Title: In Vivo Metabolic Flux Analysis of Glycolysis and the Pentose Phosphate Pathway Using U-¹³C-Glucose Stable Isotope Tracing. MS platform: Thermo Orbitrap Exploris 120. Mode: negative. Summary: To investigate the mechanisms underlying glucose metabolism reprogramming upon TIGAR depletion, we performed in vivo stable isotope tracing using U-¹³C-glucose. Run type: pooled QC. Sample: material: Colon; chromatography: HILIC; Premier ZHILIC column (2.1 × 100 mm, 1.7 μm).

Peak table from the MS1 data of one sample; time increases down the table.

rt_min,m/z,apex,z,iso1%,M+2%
4.33,146.9660,4.7e4,-,-,-
4.34,134.0472,3.0e5,-,-,-
4.34,71.0138,1.9e5,-,-,-
4.34,137.0358,1.7e5,-,-,-
4.34,93.0458,7.9e4,1,7,-
4.34,126.0309,7.0e4,-,-,-
4.34,151.0402,3.9e4,-,-,-
4.35,84.9906,2.0e5,-,-,-
4.35,147.0298,1.6e5,-,-,-
4.35,85.0295,1.5e5,-,-,-
4.35,87.0087,1.3e5,-,-,-
4.35,73.0296,1.3e5,1,7,-
4.35,116.0465,2.9e4,-,-,-
4.35,136.0332,2.8e5,-,-,-
4.35,130.0874,1.8e5,-,-,-
4.35,104.0128,1.3e5,-,-,-
4.35,149.0455,9.1e4,-,-,-
4.35,72.9931,5.5e4,-,-,-
4.35,122.0346,4.6e4,-,-,-
4.36,117.9287,2.0e5,-,-,-
4.36,112.9857,1.5e5,-,-,-
4.36,103.0401,8.1e4,1,7,-
4.36,111.0088,6.9e4,-,-,-
4.36,103.0037,5.1e4,-,-,-
4.36,135.0227,3.6e4,-,-,-
4.36,118.9183,3.4e4,-,-,-
4.36,114.9493,2.9e4,-,-,-
4.37,84.9906,1.9e5,-,-,-
4.37,118.0159,1.6e5,-,-,-
4.37,117.0202,1.3e5,-,-,-
4.37,108.0315,7.0e4,-,-,-
4.37,119.0361,3.4e4,-,-,-
4.38,111.0200,8.8e4,-,-,-
4.38,87.0035,4.7e4,-,-,-
4.38,80.9168,4.5e4,-,-,-
4.39,78.9189,3.9e4,-,-,-
4.40,98.9490,2.2e5,-,-,-
4.40,126.9050,1.5e5,-,-,-
4.40,82.9541,8.0e4,-,-,-
4.40,100.9461,7.4e4,-,-,-
4.40,71.0138,2.7e5,-,-,-
4.40,101.0243,8.4e4,-,-,-
4.40,154.9474,3.6e4,-,-,-
4.41,158.9390,2.0e5,-,-,-
4.41,114.9341,1.6e5,-,-,-
4.41,99.9258,5.8e4,-,-,-
4.42,145.0142,1.3e5,1,6,-
4.42,138.0197,3.7e4,-,-,-
4.43,80.0016,2.5e5,-,-,-
4.43,84.9907,2.0e5,-,-,-
4.43,105.0194,2.0e5,1,5,2
4.43,104.0128,1.2e5,-,-,-
4.43,124.9880,4.1e4,-,-,-
4.43,137.9866,3.2e4,-,-,-
4.43,73.0295,1.7e5,-,-,-
4.43,101.0244,1.3e5,-,-,-
4.43,122.0346,4.7e4,-,-,-
4.44,105.0193,2.1e5,1,5,2
4.44,72.9931,9.5e4,-,-,-
4.44,98.0248,4.9e4,-,-,-
4.45,84.9907,2.1e5,-,-,-
4.45,144.1030,9.7e4,-,-,-
4.45,102.0197,8.8e4,-,-,-
4.45,113.0244,7.0e4,-,-,-
4.45,145.0506,3.6e4,-,-,-
4.46,156.0278,2.3e5,1,5,-
4.46,88.0120,9.4e4,-,-,-
4.46,101.0608,6.1e4,-,-,-
4.47,85.0295,2.0e5,-,-,-
4.47,134.8651,3.3e4,-,-,-
4.47,132.8678,5.3e4,-,-,-
4.47,106.0285,5.0e4,-,-,-
4.47,75.0218,4.7e4,-,-,-
4.48,134.0177,5.7e4,-,-,-
4.49,128.0546,7.5e4,-,-,-
4.50,113.0244,2.3e5,1,8,-
4.50,99.0087,1.9e5,1,7,-
4.50,101.0720,9.1e4,-,-,-
4.50,96.0203,3.2e5,-,-,-
4.50,85.0295,2.8e5,1,5,2
4.50,78.9590,4.2e4,-,-,-
4.51,121.0156,2.7e5,-,-,-
4.51,84.9906,2.5e5,-,-,-
4.51,118.0159,2.4e5,-,-,-
4.51,117.0208,2.1e5,-,-,-
4.51,73.0295,1.8e5,-,-,-
4.51,123.9021,1.2e5,-,-,-
4.51,75.0280,1.1e5,-,-,-
4.51,125.9002,6.1e4,-,-,-
4.51,122.0346,5.5e4,-,-,-
4.51,128.0485,5.3e4,-,-,-
4.52,136.0265,1.4e5,-,-,-
4.52,106.0284,6.7e4,-,-,-
4.52,72.0172,2.7e4,-,-,-
4.52,121.0159,2.5e5,-,-,-
4.52,101.0720,2.1e5,1,7,-
4.52,116.0717,1.3e5,-,-,-
4.52,112.9993,9.7e4,-,-,-
4.52,98.0247,9.0e4,1,7,-
4.52,148.0720,3.7e4,-,-,-
4.53,146.0595,1.8e5,-,-,-
4.53,99.0563,4.3e4,-,-,-
4.54,125.0358,9.7e4,-,-,-
4.54,126.0309,6.6e4,-,-,-
4.54,82.0298,5.8e4,-,-,-
4.54,75.0087,3.0e5,-,-,-
4.54,134.0472,2.6e5,-,-,-
4.54,84.9907,2.4e5,-,-,-
4.54,118.0510,1.7e5,-,-,-
4.54,84.0454,1.7e5,-,-,-
4.54,109.0156,1.6e5,-,-,-
4.54,116.0717,1.3e5,-,-,-
4.54,117.9286,9.1e4,1,12,-
4.54,124.9880,6.8e4,-,-,-
4.54,86.0247,2.7e4,-,-,-
4.55,135.0423,3.3e5,-,-,-
4.55,80.0016,3.3e5,-,-,-
4.55,96.0203,3.3e5,-,-,-
4.55,98.9490,1.8e5,-,-,-
4.55,104.0128,1.7e5,-,-,-
4.55,105.0193,8.6e4,-,-,-
4.55,96.0091,6.2e4,-,-,-
4.55,87.0034,5.3e4,-,-,-
4.55,127.0581,3.6e4,-,-,-
4.55,111.0312,2.6e4,-,-,-
4.56,85.0043,2.8e5,-,-,-
4.56,130.0873,1.9e5,-,-,-
4.56,112.9856,1.4e5,-,-,-
4.56,108.0315,1.0e5,-,-,-
4.56,122.0345,4.9e4,-,-,-
4.56,115.9207,4.7e4,-,-,-
4.56,100.9336,4.6e4,-,-,-
4.57,121.0158,2.3e5,-,-,-
4.57,118.0159,2.0e5,-,-,-
4.57,117.9287,1.4e5,1,8,-
4.57,99.9258,7.6e4,-,-,-
4.57,100.9461,7.1e4,-,-,-
4.57,93.0458,6.6e4,-,-,-
4.57,114.9341,6.1e4,-,-,-
4.57,143.9155,4.5e4,-,-,-
4.57,134.8946,1.1e5,-,-,-
4.57,118.9269,3.8e4,-,-,-
4.58,73.0295,1.6e5,-,-,-
4.58,116.0717,1.4e5,-,-,-
4.58,78.9590,5.0e4,-,-,-
4.58,136.8915,3.5e4,-,-,-
4.59,135.9710,3.2e4,-,-,-
4.59,76.9700,2.6e4,-,-,-
4.59,112.9857,1.2e5,-,-,-
4.61,105.0193,1.4e5,-,-,-
4.61,72.0091,4.8e4,-,-,-
4.61,85.0044,1.7e5,-,-,-
4.61,70.0298,5.6e4,-,-,-
4.62,132.0495,1.2e5,-,-,-
4.62,152.9958,4.2e4,-,-,-
4.62,127.0149,2.7e4,-,-,-
4.63,78.9590,2.5e5,-,-,-
4.63,111.0200,1.3e5,-,-,-
4.63,119.0363,2.8e4,-,-,-
4.64,80.0016,2.9e5,-,-,-
4.64,70.0298,1.7e5,-,-,-
4.64,71.0251,7.6e4,-,-,-
4.64,132.0434,3.6e4,-,-,-
4.64,96.0203,2.5e5,-,-,-
4.64,93.0458,7.2e4,-,-,-
4.64,108.0315,7.0e4,-,-,-
4.65,145.0268,1.8e5,-,-,-
4.66,116.9285,3.0e5,-,-,-
4.66,121.0156,2.5e5,-,-,-
4.66,137.0357,1.8e5,-,-,-
4.66,73.0295,1.7e5,1,4,62
4.66,122.0346,5.2e4,-,-,-
4.66,80.0016,2.8e5,-,-,-
4.66,105.0323,3.9e4,-,-,-
4.67,134.8946,4.9e4,-,-,-
4.68,130.0873,1.6e5,-,-,-
4.69,71.0138,3.0e5,-,-,-
4.69,85.0294,2.2e5,-,-,-
4.69,143.9155,3.2e4,-,-,-
4.69,105.0387,1.7e5,-,-,-
4.69,104.0385,8.9e4,-,-,-
4.69,104.0409,4.1e4,-,-,-
4.70,98.9490,1.9e5,-,-,-
4.70,134.8946,1.8e5,-,-,-
4.70,117.9287,1.5e5,-,-,-
4.70,126.9050,8.2e4,-,-,-
4.70,136.8916,5.7e4,-,-,-
4.70,99.0451,4.2e4,-,-,-
4.70,100.9336,3.4e4,-,-,-
4.72,98.9490,2.1e5,-,-,-
4.72,130.0873,1.7e5,-,-,-
4.73,80.0017,2.8e5,-,-,-
4.73,114.9345,1.3e5,-,-,-
4.73,82.9541,9.7e4,-,-,-
4.74,96.0203,3.3e5,-,-,-
4.74,121.0156,2.4e5,-,-,-
4.74,72.9931,2.1e5,-,-,-
4.74,85.0043,1.8e5,-,-,-
4.74,126.0031,1.8e5,-,-,-
4.74,86.0008,5.0e4,-,-,-
4.74,134.0177,4.3e4,-,-,-
4.74,84.9512,3.1e4,-,-,-
4.74,148.0614,1.5e5,-,-,-
4.74,118.9269,1.1e5,-,-,-
4.74,98.0611,9.3e4,-,-,-
4.74,146.0822,8.2e4,-,-,-
4.74,80.9168,4.9e4,-,-,-
4.74,133.0267,4.5e4,-,-,-
4.74,142.0160,3.1e4,-,-,-
4.74,94.0047,2.9e4,-,-,-
4.74,120.0372,2.5e4,-,-,-
4.75,128.0353,2.6e5,-,-,-
4.75,118.0159,2.5e5,-,-,-
4.75,95.0250,2.3e5,1,8,7
4.75,109.0156,1.7e5,-,-,-
4.75,102.0196,9.0e4,-,-,-
4.75,103.0037,9.0e4,-,-,-
4.75,92.0254,7.2e4,-,-,-
4.75,130.0510,6.3e4,-,-,-
4.75,80.9651,5.2e4,-,-,-
4.75,105.0324,4.1e4,-,-,-
4.75,143.0356,3.9e4,-,-,-
4.75,139.0071,2.7e4,-,-,-
4.76,125.0244,2.7e5,-,-,-
4.76,79.9573,1.8e5,-,-,-
4.76,154.0621,1.8e5,-,-,-
4.76,97.0295,1.3e5,-,-,-
4.76,105.0193,1.2e5,-,-,-
4.76,79.0176,1.0e5,-,-,-
4.76,109.0408,9.2e4,-,-,-
4.76,94.9806,7.0e4,-,-,-
4.76,122.0346,6.5e4,-,-,-
4.76,95.0138,6.0e4,-,-,-
4.76,132.0667,5.4e4,-,-,-
4.76,78.9189,5.2e4,-,-,-
4.76,155.0020,3.2e4,-,-,-
4.76,108.0125,2.9e4,-,-,-
4.76,133.0505,2.9e4,-,-,-
4.76,121.0155,3.2e5,1,6,-
4.76,84.9906,2.8e5,-,-,-
4.76,119.0348,2.3e5,-,-,-
4.76,72.9931,2.3e5,-,-,-
4.76,114.9341,1.7e5,-,-,-
4.76,112.0152,1.7e5,-,-,-
4.76,86.0009,6.5e4,-,-,-
4.76,94.0298,4.3e4,-,-,-
4.76,149.0455,3.3e4,-,-,-
4.76,157.1233,2.7e4,-,-,-
4.77,159.0298,1.5e5,-,-,-
4.77,136.0264,1.3e5,-,-,-
4.77,106.0285,8.2e4,-,-,-
4.77,136.9913,2.7e4,-,-,-
4.78,116.0717,1.4e5,-,-,-
4.78,108.0315,1.1e5,-,-,-
4.78,137.9866,5.5e4,-,-,-
4.78,143.1078,2.7e4,-,-,-
4.78,121.0156,2.7e5,-,-,-
4.78,112.9856,1.2e5,-,-,-
4.80,135.0424,2.9e5,-,-,-
4.80,114.9493,3.0e4,-,-,-
4.80,116.0717,1.6e5,-,-,-
4.80,87.0035,4.8e4,-,-,-
4.81,102.0560,4.7e4,-,-,-
4.82,112.9856,1.1e5,-,-,-
4.82,136.8916,9.6e4,-,-,-
4.82,99.9257,7.8e4,-,-,-
4.83,134.8946,3.1e5,-,-,-
4.83,118.9269,7.1e4,-,-,-
4.83,126.0309,5.8e4,-,-,-
4.83,117.9287,2.8e5,1,7,-
4.84,130.0873,1.6e5,-,-,-
4.84,119.0170,8.3e4,-,-,-
4.85,85.0043,2.2e5,-,-,-
4.85,89.0264,2.8e4,-,-,-
4.86,122.0346,3.2e4,-,-,-
4.86,80.0016,1.8e5,-,-,-
4.86,130.0873,1.5e5,-,-,-
4.86,101.0608,5.8e4,-,-,-
4.86,118.0509,5.0e4,-,-,-
4.87,109.0156,1.0e5,-,-,-
4.87,72.9931,6.6e4,-,-,-
4.87,113.0356,5.4e4,-,-,-
4.87,105.0193,4.3e4,-,-,-
4.88,73.0295,2.0e5,-,-,-
4.88,145.0268,1.3e5,-,-,-
4.89,117.9286,2.5e5,1,10,-
4.89,131.0462,1.8e5,-,-,-
4.89,126.9050,1.5e5,-,-,-
4.89,116.0720,1.0e5,-,-,-
4.89,103.0400,6.1e4,-,-,-
4.89,126.0309,5.2e4,-,-,-
4.89,100.9461,6.4e4,-,-,-
4.90,84.9906,1.4e5,-,-,-
4.90,104.0353,9.9e4,-,-,-
4.90,104.0128,8.5e4,-,-,-
4.90,108.0316,5.9e4,-,-,-
4.90,131.0825,3.7e4,-,-,-
4.90,118.9182,2.8e4,-,-,-
4.91,122.0345,2.8e4,-,-,-
4.92,98.9490,1.9e5,-,-,-
4.92,85.0043,1.7e5,-,-,-
4.92,75.0088,1.4e5,-,-,-
4.92,84.9905,1.2e5,-,-,-
4.92,124.0075,1.6e5,-,-,-
4.92,126.0309,5.3e4,-,-,-
4.92,93.0457,3.7e4,1,7,-
4.93,121.0156,1.4e5,-,-,-
4.93,92.0128,5.0e4,-,-,-
4.94,119.0170,7.6e4,-,-,-
4.94,98.0248,4.5e4,-,-,-
4.95,85.0043,1.8e5,-,-,-
4.95,100.9336,8.0e4,-,-,-
4.95,135.8948,7.9e4,1,7,31
4.95,115.9207,7.8e4,1,16,-
4.96,136.8917,2.2e5,-,-,-
4.96,75.0088,1.3e5,-,-,-
4.96,132.9002,3.2e4,-,-,-
4.97,113.0550,4.0e4,-,-,-
4.98,80.0016,1.4e5,-,-,-
4.98,130.0873,1.4e5,-,-,-
4.98,145.0268,9.7e4,-,-,-
4.98,116.0720,9.1e4,-,-,-
4.98,122.0346,2.6e4,-,-,-
4.99,83.0138,1.9e5,1,5,-
4.99,116.0717,1.0e5,-,-,-
4.99,136.0264,6.0e4,-,-,-
4.99,98.0248,4.2e4,-,-,-
5.00,98.9490,1.8e5,-,-,-
5.00,112.9856,1.0e5,-,-,-
5.00,101.0608,5.9e4,-,-,-
5.00,87.0039,4.2e4,-,-,-
5.01,124.0074,2.0e5,-,-,-
5.01,114.9341,1.5e5,-,-,-
5.01,126.9050,1.3e5,-,-,-
5.01,119.0170,9.3e4,-,-,-
5.02,94.9806,5.4e4,-,-,-
5.02,145.0268,1.0e5,-,-,-
5.02,103.0400,6.0e4,-,-,-
5.03,71.0138,2.6e5,-,-,-
5.03,98.9490,2.1e5,-,-,-
5.03,73.0295,1.6e5,-,-,-
5.03,100.9461,6.5e4,-,-,-
5.03,93.0458,4.0e4,-,-,-
5.04,135.0299,2.8e5,-,-,-
5.04,78.9590,2.8e5,-,-,-
5.04,92.0254,3.4e4,1,7,19
5.05,85.0295,1.9e5,-,-,-
5.05,114.0560,1.5e5,1,6,-
5.05,145.0506,3.0e4,1,7,-
5.05,83.0138,1.7e5,-,-,-
5.05,136.8916,1.5e5,-,-,-
5.05,152.9958,6.6e4,-,-,-
5.05,113.0243,2.6e4,-,-,-
5.06,115.0037,3.1e5,1,6,-
5.06,116.0717,9.9e4,-,-,-
5.06,140.0118,6.3e4,-,-,-
5.07,87.0451,2.2e5,1,4,-
5.07,73.0295,1.5e5,-,-,-
5.07,84.9906,1.2e5,-,-,-
5.07,114.9344,4.7e4,-,-,-
5.08,98.9490,1.9e5,-,-,-
5.08,136.0264,5.8e4,-,-,-
5.08,112.9993,4.4e4,1,7,-
5.08,116.0353,4.0e4,1,6,-
5.09,80.0016,1.4e5,-,-,-
5.09,84.9906,1.2e5,-,-,-
5.10,99.9258,8.6e4,-,-,-
5.10,94.9806,5.9e4,-,-,-
5.10,151.0126,4.5e4,2,9,-
5.12,103.0400,5.5e4,-,-,-
5.12,82.9541,4.4e4,-,-,-
5.12,80.9168,2.5e4,-,-,-
5.12,124.0074,1.7e5,-,-,-
5.12,85.0043,1.6e5,-,-,-
5.12,99.9258,9.5e4,-,-,-
5.12,143.9156,4.3e4,-,-,-
5.13,119.0170,8.6e4,-,-,-
5.14,115.0039,1.1e5,-,-,-
5.14,96.9696,7.0e4,-,-,-
5.15,130.0873,1.3e5,-,-,-
5.15,118.9269,1.0e5,-,-,-
5.15,78.9189,2.7e4,-,-,-
5.15,114.9341,1.9e5,-,-,-
5.15,80.9168,2.7e4,-,-,-
5.16,96.9696,7.0e4,-,-,-
5.17,116.0718,9.7e4,-,-,-
5.17,135.8948,5.6e4,-,-,-
5.18,101.0244,1.4e5,-,-,-
5.18,145.0268,8.7e4,-,-,-
5.18,100.9461,5.2e4,-,-,-
5.18,126.0310,4.5e4,-,-,-
5.18,112.9993,4.3e4,-,-,-
5.18,90.0097,2.8e4,1,7,-
5.19,134.0176,5.8e4,-,-,-
5.19,116.0716,8.3e4,-,-,-
5.20,85.0295,2.5e5,-,-,-
5.20,105.0193,2.9e4,-,-,-
5.21,128.0353,1.1e5,-,-,-
5.21,95.0250,8.5e4,1,6,-
5.21,119.0173,7.8e4,-,-,-
